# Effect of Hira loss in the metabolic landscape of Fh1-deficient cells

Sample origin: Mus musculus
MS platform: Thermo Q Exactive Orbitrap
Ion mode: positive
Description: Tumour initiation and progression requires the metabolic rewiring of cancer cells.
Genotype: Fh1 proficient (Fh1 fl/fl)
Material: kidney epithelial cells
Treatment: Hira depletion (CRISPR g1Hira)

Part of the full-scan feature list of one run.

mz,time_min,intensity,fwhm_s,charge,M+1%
118.123,1.84,1.0e6,7,-,-
235.080,1.84,9.8e5,28,-,-
132.065,1.84,5.4e5,10,-,-
196.080,1.84,4.5e5,25,-,-
344.034,1.84,4.5e5,109,-,-
316.161,1.84,4.3e5,21,-,-
339.620,1.84,4.1e5,12,-,-
176.092,1.84,3.8e5,15,-,-
405.172,1.84,3.0e5,16,-,-
130.159,1.84,2.4e5,14,-,-
200.173,1.84,2.3e5,19,-,-
162.112,1.84,2.2e5,10,-,-
144.982,1.86,2.2e6,22,-,-
100.112,1.86,7.7e5,39,-,-
113.071,1.86,7.7e5,31,-,-
171.076,1.86,7.4e5,12,-,-
215.070,1.86,6.7e5,20,-,-
461.138,1.86,6.7e5,21,-,-
511.377,1.86,6.2e5,30,1,36
74.060,1.86,5.9e5,36,-,-
270.148,1.86,5.8e5,17,-,-
111.117,1.86,5.7e5,34,-,-
130.123,1.86,5.4e5,39,-,-
126.055,1.86,5.4e5,124,-,-
229.154,1.86,5.2e5,14,-,-
191.048,1.86,5.0e5,9,-,-
139.050,1.86,4.3e5,30,-,-
447.691,1.86,4.3e5,7,-,-
115.123,1.86,4.0e5,31,-,-
99.055,1.86,3.7e5,10,-,-
136.087,1.86,3.4e5,22,-,-
109.076,1.86,3.3e5,24,-,-
128.082,1.86,3.1e5,17,-,-
110.060,1.86,2.9e5,7,-,-
253.154,1.86,2.9e5,22,-,-
186.076,1.86,2.6e5,13,-,-
201.123,1.86,2.4e5,10,-,-
149.117,1.86,2.3e5,9,-,-
92.071,1.86,2.2e5,12,-,-
150.027,1.86,2.2e5,5,-,-
656.251,1.88,2.5e6,16,1,29
425.177,1.88,6.2e5,23,-,-
98.983,1.88,4.3e5,22,-,-
550.708,1.88,4.2e5,12,-,-
261.144,1.88,4.0e5,14,-,-
445.666,1.88,3.7e5,6,-,-
142.097,1.88,2.2e5,13,-,-
372.065,1.90,8.1e5,52,-,-
86.096,1.90,2.4e5,10,-,-
326.378,1.92,1.2e6,20,1,29
141.066,1.92,1.0e6,16,-,-
141.113,1.92,7.2e5,25,-,-
186.132,1.92,3.5e5,24,-,-
427.154,1.92,2.5e5,16,-,-
376.059,1.92,2.5e5,43,-,-
374.062,1.94,8.1e5,54,-,-
140.070,1.94,2.7e5,13,-,-
262.165,1.94,2.7e5,14,-,-
118.086,1.96,1.3e6,24,-,-
114.055,1.96,8.8e5,26,-,-
332.999,1.96,4.2e5,113,-,-
212.106,2.00,1.7e6,8,-,-
219.097,2.00,4.9e5,22,-,-
396.216,2.00,3.6e5,16,-,-
98.984,2.03,3.8e5,23,-,-
332.331,2.03,2.7e5,22,-,-
250.988,2.05,3.0e5,58,-,-
208.133,2.05,2.4e5,38,-,-
189.087,2.17,2.6e5,28,-,-
486.280,2.19,2.6e5,34,-,-
136.112,2.25,1.9e6,59,1,12
276.196,2.33,5.6e5,35,-,-
353.207,2.35,3.6e5,80,-,-
214.086,2.37,2.4e5,21,-,-
228.196,2.40,2.5e5,35,-,-
297.159,2.42,5.0e5,32,-,-
332.185,2.42,4.6e5,77,-,-
130.086,2.44,1.0e6,11,-,-
414.259,2.44,7.8e5,19,1,26
271.165,2.44,4.5e5,40,-,-
215.070,2.46,1.3e6,9,1,14
86.096,2.46,8.3e5,19,-,-
273.167,2.46,7.6e5,9,-,-
272.258,2.46,2.9e5,15,-,-
243.149,2.46,2.7e5,26,-,-
235.154,2.46,2.7e5,52,-,-
428.275,2.48,2.7e6,26,1,23
257.149,2.48,2.2e6,26,1,12
684.202,2.48,4.9e5,43,-,-
701.558,2.48,3.6e5,20,1,59
344.227,2.48,3.4e5,32,-,-
331.201,2.48,3.3e5,41,-,-
215.125,2.48,3.1e5,8,-,-
207.124,2.50,1.6e6,21,1,11
285.180,2.50,1.0e6,25,1,14
703.574,2.50,9.2e5,18,1,42
610.183,2.50,8.9e5,25,1,51
316.175,2.50,6.7e5,12,-,-
336.180,2.50,6.3e5,23,-,-
286.201,2.50,5.0e5,32,-,-
388.196,2.50,4.0e5,12,-,-
358.233,2.50,3.5e5,12,-,-
205.108,2.50,2.8e5,18,-,-
284.197,2.52,1.5e6,6,-,-
536.165,2.52,1.5e6,12,1,43
151.123,2.52,7.7e5,8,-,-
151.032,2.52,6.0e5,8,-,-
229.141,2.52,3.7e5,8,-,-
388.253,2.52,2.8e5,33,-,-
208.108,2.52,2.2e5,26,-,-
524.371,2.54,2.5e6,6,1,29
302.305,2.54,2.0e6,7,-,-
151.096,2.54,1.6e6,6,-,-
244.191,2.54,1.1e6,6,-,-
288.144,2.54,9.5e5,14,1,10
82.053,2.54,8.0e5,87,-,-
195.123,2.54,7.9e5,19,-,-
123.092,2.54,7.8e5,6,-,-
240.170,2.54,7.1e5,9,-,-
256.165,2.54,7.0e5,6,-,-
190.097,2.54,6.6e5,12,-,-
168.123,2.54,6.1e5,4,-,-
230.140,2.54,5.1e5,18,-,-
270.181,2.54,4.8e5,5,-,-
165.102,2.54,4.0e5,13,-,-
272.149,2.54,3.5e5,9,-,-
300.201,2.54,3.5e5,21,-,-
685.202,2.54,3.4e5,28,-,-
302.138,2.54,3.0e5,19,-,-
758.220,2.54,2.9e5,56,-,-
302.159,2.54,2.9e5,14,-,-
251.175,2.54,2.3e5,29,-,-
522.355,2.56,2.2e6,6,1,29
79.021,2.56,2.0e6,37,-,-
300.289,2.56,1.9e6,8,-,-
231.124,2.56,1.8e6,5,-,-
237.123,2.56,1.5e6,3,-,-
313.175,2.56,1.3e6,16,-,-
226.180,2.56,1.3e6,5,-,-
188.093,2.56,1.3e6,5,-,-
244.133,2.56,1.2e6,5,-,-
318.300,2.56,1.1e6,3,-,-
260.128,2.56,1.1e6,3,-,-
190.090,2.56,1.1e6,5,-,-
122.096,2.56,1.0e6,5,-,-
482.360,2.56,9.5e5,5,-,-
244.118,2.56,9.5e5,9,-,-
494.324,2.56,9.4e5,3,-,-
214.253,2.56,9.0e5,5,-,-
231.170,2.56,8.8e5,3,-,-
365.206,2.56,7.2e5,50,-,-
116.071,2.56,7.0e5,8,-,-
295.165,2.56,6.9e5,5,-,-
183.102,2.56,6.9e5,9,-,-
392.191,2.56,6.4e5,5,-,-
193.134,2.56,6.3e5,10,-,-
227.139,2.56,6.0e5,6,-,-
98.071,2.56,5.7e5,9,-,-
316.284,2.56,5.6e5,5,-,-
260.149,2.56,5.4e5,6,-,-
180.102,2.56,5.3e5,17,-,-
404.190,2.56,5.0e5,3,-,-
314.180,2.56,4.9e5,6,-,-
209.128,2.56,4.4e5,5,-,-
156.138,2.56,4.2e5,57,-,-
151.087,2.56,4.2e5,11,-,-
254.150,2.56,4.0e5,6,-,-
97.076,2.56,4.0e5,6,-,-
155.118,2.56,4.0e5,9,-,-
211.108,2.56,3.7e5,9,-,-
195.113,2.56,3.7e5,5,-,-
290.160,2.56,3.7e5,8,-,-
308.196,2.56,3.3e5,22,-,-
243.134,2.56,3.3e5,6,-,-
289.139,2.56,3.1e5,34,-,-
300.144,2.56,3.0e5,9,-,-
370.186,2.56,3.0e5,18,-,-
294.133,2.56,2.9e5,23,-,-
299.160,2.56,2.8e5,13,-,-
199.108,2.56,2.7e5,10,-,-
273.144,2.56,2.6e5,8,-,-
264.144,2.56,2.5e5,20,-,-
242.284,2.56,2.5e5,7,-,-
686.200,2.56,2.5e5,33,-,-
235.913,2.56,2.4e5,14,-,-
331.186,2.56,2.3e5,12,-,-
139.087,2.56,2.3e5,19,-,-
144.077,2.56,2.2e5,16,-,-
215.139,2.58,2.5e6,8,-,-
380.173,2.58,2.4e6,6,-,-
232.118,2.58,2.1e6,5,-,-
406.202,2.58,1.8e6,8,1,27
219.134,2.58,1.7e6,5,-,-
274.274,2.58,1.6e6,5,-,-
336.147,2.58,1.4e6,3,-,-
147.076,2.58,1.4e6,3,-,-
509.184,2.58,1.1e6,5,-,-
260.160,2.58,1.0e6,9,-,-
157.097,2.58,1.0e6,10,-,-
144.065,2.58,9.9e5,5,-,-
